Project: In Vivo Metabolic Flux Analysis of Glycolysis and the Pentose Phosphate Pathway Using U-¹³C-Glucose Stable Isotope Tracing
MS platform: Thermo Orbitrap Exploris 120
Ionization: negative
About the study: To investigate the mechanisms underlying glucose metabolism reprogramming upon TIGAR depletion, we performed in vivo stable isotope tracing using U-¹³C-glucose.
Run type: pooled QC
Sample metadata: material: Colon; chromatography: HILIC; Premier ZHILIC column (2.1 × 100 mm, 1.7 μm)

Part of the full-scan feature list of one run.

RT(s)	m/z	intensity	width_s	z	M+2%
90	153.0669	2.4e5	3	-	-
90	226.0124	2.0e5	4	-	-
90	295.0786	1.8e5	3	1	18
90	112.9881	2.6e5	2	-	-
91	334.9780	8.1e5	2	-	-
91	222.9521	3.0e5	4	-	-
91	336.9729	2.6e5	2	-	-
91	335.9751	2.0e5	2	-	-
91	218.8764	1.7e5	3	-	-
92	93.0206	9.6e5	1	-	-
92	197.9064	7.8e5	2	-	-
92	171.8853	7.1e5	3	-	-
92	106.9184	5.7e5	2	-	-
92	199.9017	4.5e5	2	-	-
92	217.8782	3.9e5	3	-	-
92	249.8918	3.8e5	2	-	-
92	161.9136	3.0e5	3	-	-
92	84.9906	2.7e5	2	-	-
92	145.0268	2.6e5	2	-	-
92	160.0377	2.5e5	2	-	-
92	161.0217	2.2e5	2	-	-
92	118.0160	2.1e5	2	-	-
92	96.0203	2.0e5	2	-	-
92	119.0236	1.9e5	2	-	-
92	80.0016	1.9e5	2	-	-
92	146.0346	1.8e5	2	-	-
92	133.0268	1.8e5	2	-	-
92	121.0156	1.7e5	2	-	-
92	240.9248	1.5e5	3	-	-
92	144.0315	1.5e5	2	-	-
92	92.0128	1.5e5	2	-	-
92	125.8924	1.4e5	3	-	-
92	117.0207	1.3e5	2	-	-
92	348.9860	1.3e5	3	1	36
92	231.9436	1.3e5	2	-	-
92	202.0788	1.3e6	2	1	-
92	206.9745	7.9e5	3	1	14
92	203.0868	6.6e5	2	-	-
92	216.8804	3.0e5	3	-	-
92	201.0709	2.6e5	2	-	-
92	200.9087	2.5e5	2	-	-
92	135.0425	2.5e5	2	-	-
92	173.8823	2.2e5	3	-	-
92	162.9399	1.6e5	7	-	-
92	219.8752	1.4e5	3	-	-
93	204.0000	2.5e5	5	1	16
93	219.9775	2.0e5	11	-	-
93	236.0048	7.7e5	12	1	-
93	112.0516	2.4e5	13	1	-
94	142.9986	1.2e6	14	-	-
94	85.0294	1.9e5	2	-	-
94	149.9866	1.3e5	3	-	-
95	99.0088	9.5e5	6	1	-
95	290.9450	6.2e5	9	-	-
95	129.0194	5.5e5	9	1	-
95	112.9881	3.3e5	9	-	-
95	87.0087	2.1e5	4	-	-
95	190.0357	1.8e5	10	-	-
95	102.0197	1.3e5	15	-	-
95	83.0138	1.3e5	12	-	-
95	119.9470	1.3e5	4	-	-
95	71.0139	3.4e5	12	-	-
95	111.0088	3.3e5	9	1	-
95	100.0039	2.4e5	1	-	-
96	73.0295	2.0e5	14	-	-
96	143.9915	1.5e5	8	-	-
96	117.0192	1.4e5	3	-	-
96	116.9286	8.9e5	4	-	-
96	89.0244	3.8e5	6	-	-
97	72.9931	9.5e5	4	1	-
97	100.0040	3.9e5	4	-	-
97	78.9189	1.4e5	6	-	-
97	116.9285	8.8e5	5	-	-
97	85.0295	2.2e5	5	-	-
98	226.0124	2.0e5	10	1	-
98	256.0284	1.3e5	3	-	-
98	191.0197	3.6e5	9	-	-
98	120.0316	3.5e5	5	-	-
98	208.9858	2.7e5	9	-	-
99	235.9735	6.8e5	107	-	-
99	254.9484	1.7e5	12	-	-
99	234.9757	7.5e5	135	-	-
99	72.9931	4.7e5	4	-	-
99	87.0451	4.5e5	5	1	-
99	154.9474	3.4e5	9	-	-
99	172.9579	2.3e5	9	-	-
99	236.9922	2.1e5	11	-	-
99	379.0038	1.4e5	10	1	41
100	359.0147	2.0e5	11	1	-
100	176.0386	1.7e5	3	-	-
100	283.0286	1.7e5	9	1	-
100	78.9189	1.3e5	25	-	-
101	99.0087	7.0e5	8	-	-
101	180.0336	6.1e5	3	-	-
102	120.0316	1.0e6	2	-	-
102	80.9651	9.3e5	2	-	-
102	116.9285	8.3e5	6	-	-
102	145.0268	2.0e5	2	-	-
102	161.0217	1.7e5	2	-	-
102	160.0377	1.6e5	2	-	-
102	135.0425	1.5e5	2	-	-
102	170.8332	1.4e5	4	-	-
103	247.9958	1.1e6	3	1	5
103	419.9380	8.8e5	2	-	-
103	418.9401	7.7e5	2	-	-
103	445.9592	6.9e5	2	1	53
103	546.9891	5.9e5	1	-	-
103	420.9363	5.8e5	2	-	-
103	291.8891	4.8e5	2	-	-
103	79.9573	2.2e5	3	-	-
103	422.9327	1.7e5	2	-	-
103	136.8916	1.6e5	4	-	-
103	279.9568	1.5e5	3	-	-
103	321.0074	1.4e5	3	1	-
103	263.9698	1.3e5	4	-	-
103	220.9849	1.3e5	3	-	-
103	349.0257	1.3e6	2	1	7
103	80.9652	9.4e5	3	-	-
103	364.9996	4.6e5	2	1	15
103	421.9350	3.4e5	2	-	-
103	293.8861	3.2e5	2	-	-
103	305.0302	2.1e5	3	1	22
103	255.9124	1.6e5	2	-	-
103	138.0561	1.3e5	3	-	-
105	337.0341	2.3e5	2	-	-
105	103.0036	2.1e5	3	-	-
105	159.0149	1.3e5	3	-	-
105	186.1136	1.4e5	5	-	-
105	188.9819	1.3e5	2	-	-
105	277.0195	1.2e5	3	-	-
105	250.9513	1.4e6	4	-	-
105	116.9285	1.0e6	4	-	-
105	152.0234	5.9e5	3	1	-
105	293.0377	2.8e5	3	1	-
105	112.0516	2.4e5	19	-	-
105	150.0183	2.4e5	4	-	-
105	117.0556	1.9e5	1	-	-
105	111.0200	1.6e5	43	-	-
105	385.0500	1.5e5	2	-	-
105	193.0716	1.5e5	3	-	-
105	251.9515	1.5e5	4	-	-
105	126.0309	1.3e5	5	-	-
105	233.0166	1.3e5	3	-	-
106	236.0040	8.3e5	4	-	-
106	341.0154	5.1e5	3	1	7
106	85.0046	4.0e5	4	-	-
106	309.0152	2.1e5	3	-	-
106	419.9980	1.4e5	2	-	-
106	315.0197	1.3e5	3	-	-
106	326.9879	1.3e5	3	-	-
107	117.0557	6.1e5	3	-	-
107	441.0889	3.2e5	2	-	-
107	457.0629	2.1e5	2	-	-
107	501.0974	1.4e5	2	-	-
108	120.0316	1.3e6	2	-	-
108	108.0205	6.8e5	4	-	-
108	71.0138	4.9e5	7	-	-
108	85.0295	2.5e5	9	-	-
108	249.0075	2.2e5	3	-	-
108	161.0217	1.8e5	2	-	-
108	127.0401	1.8e5	4	-	-
108	145.0268	1.6e5	2	-	-
108	96.0203	1.6e5	2	-	-
108	160.0377	1.4e5	2	-	-
108	118.0160	1.3e5	2	-	-
108	80.0016	1.3e5	2	-	-
108	89.0244	7.2e5	6	-	-
108	283.0684	6.9e5	3	1	-
108	365.0502	1.9e5	6	-	-
108	163.0612	1.9e5	4	-	-
109	87.0087	1.3e6	1	-	-
109	409.0850	6.9e5	6	1	14
109	73.0295	2.4e5	6	-	-
109	425.0625	2.3e5	6	-	-
109	101.0244	1.7e5	6	-	-
109	655.1078	1.6e5	5	-	-
109	115.0037	1.6e5	7	-	-
109	117.9287	1.3e5	31	-	-
109	847.1981	2.8e5	3	1	-
109	145.0143	2.1e5	5	-	-
109	443.0352	1.8e5	5	-	-
110	202.0788	1.2e6	4	1	-
110	352.0509	1.1e6	5	1	-
110	135.0315	8.7e5	4	1	-
110	330.0690	8.1e5	4	1	-
110	203.0868	7.4e5	4	-	-
110	825.2096	7.1e5	3	1	19
110	99.0087	5.6e5	4	-	-
110	617.1446	5.2e5	4	1	24
110	368.0247	5.2e5	4	1	12
110	841.1871	4.4e5	3	1	21
110	803.2351	4.1e5	3	1	-
110	863.1728	4.1e5	3	1	25
110	303.0503	3.8e5	4	-	-
110	201.0710	3.5e5	3	-	-
110	592.0726	3.2e5	4	1	-
110	158.9391	3.0e5	31	-	-
110	366.9987	2.9e5	3	1	-
110	591.0743	2.1e5	4	-	-
110	683.1058	2.0e5	3	1	-
110	860.1547	1.6e5	3	1	52
110	859.1543	1.6e5	3	-	-
110	879.1463	1.5e5	2	1	45
110	661.1170	1.5e5	3	1	-
110	305.0471	1.3e5	3	-	-
110	645.1394	4.4e5	3	1	21
110	437.0798	3.6e5	4	1	20
110	633.1220	2.4e5	4	1	-
110	658.0877	1.9e5	4	1	-
110	636.0978	1.7e5	4	-	-
110	620.1185	1.5e5	4	-	-
111	116.9285	1.0e6	6	-	-
111	377.0713	6.2e5	4	1	-
111	349.0765	6.0e5	6	1	-
111	393.0455	2.8e5	4	-	-
111	349.0638	1.6e5	6	1	-
111	325.0319	3.0e5	6	-	-
111	134.0472	2.1e5	39	-	-
112	168.9992	2.2e5	7	-	-
112	229.0204	1.5e5	6	-	-
112	165.0768	5.8e5	3	1	-
114	243.8993	1.8e5	4	-	-
114	146.9660	7.8e5	12	-	-
114	99.0088	3.2e5	2	-	-
114	119.9470	2.1e5	6	-	-
115	379.0038	1.6e5	13	1	35
115	359.0146	2.0e5	13	1	14
117	117.0556	2.2e5	1	-	-
118	99.0087	3.8e5	5	-	-
118	117.0557	3.6e5	2	-	-
118	120.0316	3.6e5	7	-	-
118	292.9425	2.4e5	5	1	67
118	136.8917	2.2e5	9	-	-
118	388.0863	2.0e5	5	1	-
118	306.0834	1.0e6	5	1	14
118	147.0451	1.0e6	4	1	-
118	246.0747	4.5e5	4	1	-
118	322.0609	3.4e5	5	1	-
118	411.1411	3.3e5	4	1	14
118	249.0493	2.6e5	4	1	-
118	351.1325	2.5e5	3	1	-
118	282.0388	1.6e5	5	1	40
118	309.0578	1.5e5	5	1	26
118	446.0896	1.3e5	3	1	-
119	134.8947	6.2e5	13	-	-
119	249.0074	3.1e5	3	-	-
119	325.0888	2.0e5	4	1	-
119	222.0303	1.6e5	5	-	-
119	341.0312	1.5e5	5	-	-
119	116.9285	8.6e5	9	-	-
120	150.0421	3.3e5	3	-	-
122	194.9058	4.5e5	10	-	-
122	163.8403	2.5e5	3	-	-
122	165.8373	2.4e5	4	-	-
122	170.8332	4.5e5	11	1	62
122	168.8362	2.7e5	11	-	-
122	209.9490	2.2e5	14	1	-
122	144.8664	1.8e5	3	-	-
122	160.9354	1.5e5	11	-	-
122	243.8993	1.4e5	2	-	-
122	146.8634	1.4e5	2	-	-
122	190.8592	1.3e5	3	-	-
123	199.0098	1.6e5	3	-	-
124	89.0244	7.3e5	9	-	-
124	117.0192	2.7e5	3	-	-
124	221.0303	2.6e5	3	-	-
124	208.0649	2.4e5	4	-	-
124	283.0823	7.3e5	3	1	-
124	141.0169	6.6e5	59	-	-
124	156.9909	1.3e5	16	-	-
124	112.0516	2.4e5	7	-	-
124	87.0087	2.3e5	5	-	-
124	172.9579	2.2e5	28	-	-
124	115.0401	1.6e5	4	-	-
124	145.0142	1.3e5	6	-	-
125	190.0508	2.2e5	4	-	-
125	196.9943	1.8e5	5	-	-
125	398.2659	3.9e5	3	1	-
125	222.1347	3.6e5	4	-	-
125	231.1350	3.5e5	4	1	-
125	85.0295	3.0e5	7	-	-
125	337.2345	2.5e5	2	-	-
125	102.0196	2.5e5	4	-	-
125	242.1035	2.3e5	3	-	-
125	127.0401	1.7e5	7	-	-
125	147.0299	1.6e5	5	-	-
125	98.0247	1.6e5	4	-	-
125	174.0560	1.3e5	4	-	-
126	294.1558	1.4e6	3	1	-
126	212.0904	1.2e6	4	1	-
126	293.2082	7.1e5	3	1	-
126	288.0765	5.7e5	5	1	-
126	71.0138	5.4e5	4	-	-
126	304.1038	5.1e5	3	1	-
126	299.1380	4.9e5	3	1	-
126	378.1204	4.9e5	3	1	-
126	296.1827	4.3e5	4	-	-
126	307.0470	3.6e5	4	-	-
126	190.0356	3.4e5	4	-	-
126	449.1940	3.0e5	2	1	-
126	119.0170	2.1e5	7	-	-
126	359.1499	2.0e5	3	1	-
126	145.0507	1.6e5	3	-	-
126	247.0258	1.6e5	3	-	-
126	246.0281	1.6e5	5	-	-
126	343.1723	8.7e5	3	1	14
126	73.0295	4.3e5	9	1	-
126	335.1153	4.3e5	4	1	-
126	215.0650	3.6e5	5	-	-
126	293.1758	3.3e5	6	1	-
126	179.0561	2.5e5	6	-	-
126	201.0709	2.0e5	5	-	-
126	377.1227	2.0e5	3	-	-
126	228.0642	1.9e5	5	-	-
126	297.1940	1.6e5	4	-	-
126	425.1754	1.4e5	4	1	-
126	414.2459	1.4e5	3	-	-
127	120.0316	1.5e6	2	-	-
127	142.9986	1.2e6	7	-	-
127	202.0788	1.0e6	5	-	-
127	93.0206	8.4e5	2	-	-
127	203.0868	5.6e5	4	-	-
127	209.1547	5.3e5	7	1	-
127	253.1445	3.2e5	6	-	-
127	145.0267	2.6e5	2	-	-
127	84.9906	2.4e5	2	-	-
127	161.0217	2.3e5	2	-	-
127	160.0377	2.2e5	2	-	-
127	118.0160	1.8e5	2	-	-
127	119.0237	1.7e5	2	-	-
127	121.0156	1.5e5	4	-	-
127	96.0203	1.5e5	2	-	-
127	80.0016	1.3e5	2	-	-
127	133.0269	1.3e5	2	-	-
127	146.0346	1.3e5	3	-	-
127	144.0312	1.3e5	2	-	-
127	153.0305	1.3e6	3	1	-
127	116.9285	5.5e5	4	-	-
127	129.0194	3.8e5	6	-	-
127	183.0410	2.2e5	3	-	-
127	236.1054	1.5e5	6	-	-
128	354.1019	2.4e5	7	1	16
128	298.1295	1.4e5	24	-	-
128	224.0230	1.3e5	6	1	-
128	269.1395	1.3e5	10	-	-
128	251.1037	1.6e5	4	-	-
129	120.0316	1.3e6	1	-	-
129	208.9857	1.9e5	7	-	-
129	135.0425	1.9e5	4	-	-
129	161.0217	1.6e5	2	-	-
129	226.0124	1.6e5	7	-	-
129	163.0612	1.2e6	4	1	-
129	223.0823	7.7e5	3	1	-
129	199.0378	3.9e5	4	-	-
129	201.0349	1.5e5	4	-	-
129	245.9836	1.4e5	5	-	-
130	226.9964	8.3e5	13	-	-
130	166.0179	5.0e5	3	-	-
130	99.0087	4.1e5	10	-	-
130	228.9934	2.8e5	12	-	-
130	262.9864	2.5e5	3	-	-
130	243.1601	2.0e5	5	1	-
130	111.0088	1.6e5	18	-	-
130	225.0074	1.2e5	3	-	-
130	189.0339	5.6e5	3	-	-
130	155.0462	3.7e5	3	1	-
131	283.0286	2.5e5	8	1	14
131	101.0244	2.4e5	9	-	-
131	243.8993	1.4e5	3	-	-
131	112.9881	1.4e5	12	-	-
131	71.0138	5.8e5	4	-	-
131	163.8403	3.7e5	5	-	-
131	127.0401	2.9e5	2	-	-
131	146.8634	2.1e5	5	-	-
131	181.0506	1.8e5	3	-	-
131	192.8562	1.5e5	5	-	-
132	146.9659	1.1e6	9	-	-
132	165.8373	3.7e5	5	-	-
132	386.0941	3.2e5	3	1	-
132	154.9474	3.2e5	28	-	-
132	144.8664	3.1e5	5	-	-
132	189.0669	3.0e5	4	-	-
132	194.0492	2.6e5	3	-	-
132	190.8592	2.6e5	5	-	-
132	236.0047	2.0e5	11	-	-
132	175.0876	1.8e5	4	1	-
132	112.0403	1.7e5	2	-	-
132	412.0998	1.6e5	3	1	-
132	359.0750	1.3e5	4	-	-
132	116.9285	9.9e5	5	-	-
132	170.8332	4.3e5	17	1	60
132	254.0153	3.8e5	12	1	-
132	171.8853	1.3e5	5	-	-
133	243.0180	7.8e5	3	1	5
133	209.9490	3.8e5	7	1	15
133	168.8362	2.8e5	17	-	-
133	242.0782	1.4e6	3	1	-
133	132.0125	7.9e5	5	1	-
133	190.0179	5.0e5	3	-	-
133	274.0241	4.4e5	4	1	18
